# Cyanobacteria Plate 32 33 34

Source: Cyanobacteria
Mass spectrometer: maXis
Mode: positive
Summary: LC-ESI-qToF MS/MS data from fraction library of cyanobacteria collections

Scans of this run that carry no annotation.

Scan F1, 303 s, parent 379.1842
281.1937 100 | 349.1681 80 | 157.0984 75 | 149.0930 69 | 236.2489 67

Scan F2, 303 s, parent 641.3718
333.2034 100 | 247.1299 97 | 315.1928 30 | 334.2061 27 | 207.0993 13 | 248.1337 10 | 316.1962 8 | 287.1608 8 | 206.1255 7 | 246.1216 5 | 235.1304 4 | 208.1005 4 | 335.2107 4 | 264.1331 4 | 219.1361 3 | 221.1096 3 | 225.1078 3 | 288.1705 3 | 349.1669 3 | 245.1492 3

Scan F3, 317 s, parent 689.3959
357.2021 100 | 271.1304 45 | 339.1920 23 | 358.2048 18 | 230.1259 16 | 272.1319 11 | 247.1295 10 | 293.1109 10 | 379.1859 9 | 189.0858 8 | 356.1913 6 | 176.0786 6 | 315.1947 6 | 371.1502 6 | 252.1149 5 | 311.1608 5 | 231.1357 5

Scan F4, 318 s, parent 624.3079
624.3082 100 | 315.1931 58 | 622.0297 42 | 316.1987 21 | 291.1922 12 | 357.2038 7 | 540.0062 7 | 299.1973 6 | 621.2607 6 | 413.9753 6 | 476.9974 6 | 551.2557 5 | 558.0056 5 | 393.9640 5 | 455.9836 5 | 333.2007 4

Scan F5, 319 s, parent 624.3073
624.3062 100 | 315.1928 60 | 622.0302 60 | 540.0067 19 | 291.1902 17 | 475.9836 9 | 331.9512 9 | 316.1956 8 | 357.2008 8 | 329.9674 8 | 121.0928 8 | 289.9398 8 | 269.9405 7 | 317.2100 7 | 313.1809 6 | 395.9596 6 | 477.9912 6 | 333.1985 6

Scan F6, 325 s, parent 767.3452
767.3450 100 | 109.0985 4 | 422.1882 3 | 333.2010 3 | 121.0999 2 | 435.2417 2 | 337.0973 2 | 433.2576 2

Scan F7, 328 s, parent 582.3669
582.3669 100 | 149.0983 14

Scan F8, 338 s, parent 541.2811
541.2810 100 | 311.1484 5 | 539.3326 4 | 157.1053 4 | 539.2719 3 | 317.2091 3

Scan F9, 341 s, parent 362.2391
361.2351 100 | 362.2406 24 | 361.2847 5

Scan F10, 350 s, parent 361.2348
361.2339 100 | 230.1262 25 | 271.1267 12 | 163.0773 11 | 189.0885 10 | 109.1013 9 | 318.2334 6

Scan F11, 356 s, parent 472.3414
230.1543 100 | 472.3408 40 | 231.1572 21 | 105.0691 16 | 172.0949 4 | 156.0748 4 | 133.0621 4

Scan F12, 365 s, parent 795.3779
795.3756 100 | 455.2784 6 | 361.2346 5 | 365.2116 3

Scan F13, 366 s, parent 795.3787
795.3754 100 | 455.2770 7 | 456.2820 3 | 481.2754 3 | 365.1382 3 | 383.2178 3 | 407.2165 3 | 569.2596 2 | 365.2032 2

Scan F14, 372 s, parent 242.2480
242.2476 100 | 162.9753 4

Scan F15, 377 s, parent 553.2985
553.3010 100 | 254.0971 17 | 172.0964 11 | 551.3533 11 | 319.2249 10 | 227.1987 8 | 551.2732 6 | 320.2330 5

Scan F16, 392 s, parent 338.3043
151.0964 100 | 338.3071 48 | 133.0871 24 | 207.0944 16 | 152.0994 13

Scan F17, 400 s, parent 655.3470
655.3470 100 | 653.3881 6 | 539.2849 4

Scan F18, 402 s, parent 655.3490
655.3481 100 | 481.2635 7 | 652.3307 7 | 653.3449 5 | 185.1363 5

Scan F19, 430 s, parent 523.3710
273.1807 100 | 523.3716 64 | 297.1836 17 | 274.1815 11 | 161.0992 7 | 483.3375 6 | 147.1155 6 | 274.0718 4 | 298.1888 4 | 193.1973 4 | 291.1931 4 | 311.2528 4

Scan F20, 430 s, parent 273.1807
273.1797 100 | 230.2199 11 | 194.1981 11 | 193.1969 8 | 229.2173 4 | 109.1002 4 | 115.0566 3 | 212.2086 3 | 137.1331 3 | 213.2106 3 | 211.2156 3 | 231.2180 3 | 138.1334 3

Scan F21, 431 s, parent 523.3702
273.1808 100 | 523.3682 75 | 274.1808 18 | 297.1818 15 | 298.1910 5 | 521.3123 4 | 483.3355 4

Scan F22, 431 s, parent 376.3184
376.3191 100 | 172.1154 5 | 374.2174 5 | 195.1208 4 | 285.2283 4 | 374.3037 3 | 334.2105 2

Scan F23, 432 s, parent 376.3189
376.3182 100 | 109.1023 4 | 172.1163 4 | 374.2973 4 | 300.2044 4 | 311.2504 3 | 343.2289 3 | 374.2318 2

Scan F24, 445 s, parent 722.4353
722.4354 100 | 522.2974 4 | 341.1776 4 | 355.2821 3 | 374.3040 3 | 392.3107 2 | 720.4232 2 | 342.1852 1 | 352.3159 1 | 150.0869 1 | 258.1353 1 | 210.1823 1 | 542.3209 1 | 224.1052 1 | 719.3884 1 | 523.2963 1 | 524.2915 1 | 356.2837 1 | 347.1967 1 | 335.2885 1 | 393.3093 1 | 356.3379 1 | 163.1524 1 | 281.1266 1

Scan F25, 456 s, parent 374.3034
374.3032 100 | 224.0404 7 | 257.0208 4 | 121.0630 4 | 225.0475 3 | 207.9859 3 | 302.7246 3 | 226.0352 3

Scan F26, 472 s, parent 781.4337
781.4335 100 | 451.3169 5 | 653.3472 2 | 493.2716 2 | 115.0778 2 | 353.2616 2 | 262.1739 2 | 539.2849 2 | 453.2588 2 | 607.3438 2 | 451.1383 1 | 425.2175 1 | 351.2473 1 | 722.4069 1 | 452.3193 1 | 777.4179 1 | 369.2945 1 | 453.3016 1 | 392.3087 1 | 414.2935 1 | 379.1971 1 | 449.3023 1

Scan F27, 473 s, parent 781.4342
781.4334 100 | 451.3237 3 | 369.2964 3 | 353.2672 3 | 370.3047 2 | 539.2764 2 | 453.3159 2 | 779.4246 2 | 778.4918 1 | 449.3195 1 | 450.2992 1 | 425.2203 1 | 779.4716 1 | 373.2179 1 | 777.4911 1 | 453.2732 1 | 607.3432 1 | 165.0811 1

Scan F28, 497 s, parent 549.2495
549.2503 100 | 149.0594 42 | 531.2396 35 | 532.2390 19 | 476.2285 9 | 477.2211 8 | 477.2549 8 | 475.2434 8 | 105.0318 7 | 533.2392 7 | 150.0616 6 | 207.1063 6 | 239.1546 5 | 478.2285 5 | 458.2587 5 | 487.2456 5 | 503.2464 5 | 268.1180 5 | 460.2328 5 | 517.2111 4 | 461.1927 4 | 489.2324 4 | 444.2272 4 | 506.2507 4 | 516.2297 4 | 534.2538 4 | 535.2570 3 | 473.1939 3

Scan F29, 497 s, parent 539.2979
539.2978 100 | 121.0988 6 | 536.3539 3 | 278.0774 3 | 201.0516 3 | 173.0571 2 | 537.2448 2

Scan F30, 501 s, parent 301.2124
301.2118 100 | 258.2503 14 | 222.2294 5 | 257.2484 4 | 240.2398 3 | 152.1513 3 | 259.2490 3 | 276.2616 3 | 221.2271 2 | 109.1015 2

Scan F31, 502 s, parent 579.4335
301.2111 100 | 579.4344 75 | 325.2117 14 | 302.2170 13 | 303.2171 6 | 265.1799 3 | 300.2073 3

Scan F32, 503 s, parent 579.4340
301.2111 100 | 579.4342 61 | 302.2151 30 | 325.2105 8 | 299.1977 5 | 577.3545 4 | 323.1945 4 | 326.2180 3

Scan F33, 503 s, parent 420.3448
420.3452 100 | 290.2090 42 | 278.2071 20 | 402.3367 19 | 291.2128 14 | 250.2114 12 | 249.2097 10 | 403.3374 10 | 264.1932 8 | 164.1026 8 | 206.1495 7 | 220.1662 6 | 165.1071 5 | 178.1196 5 | 313.2059 4 | 192.1457 4 | 248.1982 4

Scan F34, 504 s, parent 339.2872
339.2874 100 | 337.1050 21 | 301.2126 6

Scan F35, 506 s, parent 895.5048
895.5037 100 | 301.2106 19 | 579.4323 17 | 115.0737 6 | 580.4437 6 | 302.2177 4 | 539.2833 4 | 327.2182 4 | 581.3950 3 | 337.1060 3 | 129.0919 3 | 339.2810 2 | 496.3011 2 | 699.5738 2

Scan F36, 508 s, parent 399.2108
399.2104 100 | 296.2946 11 | 159.1233 11 | 243.0742 10 | 130.1603 9 | 380.3576 9 | 133.1007 9 | 118.9644 8 | 339.2870 8 | 381.3250 7 | 365.3535 6 | 147.1184 6 | 397.3091 6 | 297.2927 5

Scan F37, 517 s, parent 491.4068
491.4057 100 | 453.3259 6 | 248.1614 6

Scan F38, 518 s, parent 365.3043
365.3023 100 | 157.1013 11 | 145.0968 10 | 253.1928 8 | 197.1332 8 | 111.1160 7 | 159.1197 7 | 105.0698 6 | 133.1002 6 | 363.3112 6 | 245.2213 5 | 169.1044 5 | 119.0834 4 | 158.1046 4

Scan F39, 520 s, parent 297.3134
257.2474 100 | 275.2577 22 | 239.2363 21 | 258.2501 20 | 276.2586 7 | 111.1161 5 | 103.0731 5 | 240.2398 5 | 97.1001 4 | 221.2253 4 | 109.0999 3

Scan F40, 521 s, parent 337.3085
337.3081 100 | 297.3077 7 | 185.1899 3 | 335.2562 2 | 111.1184 2 | 143.1418 2
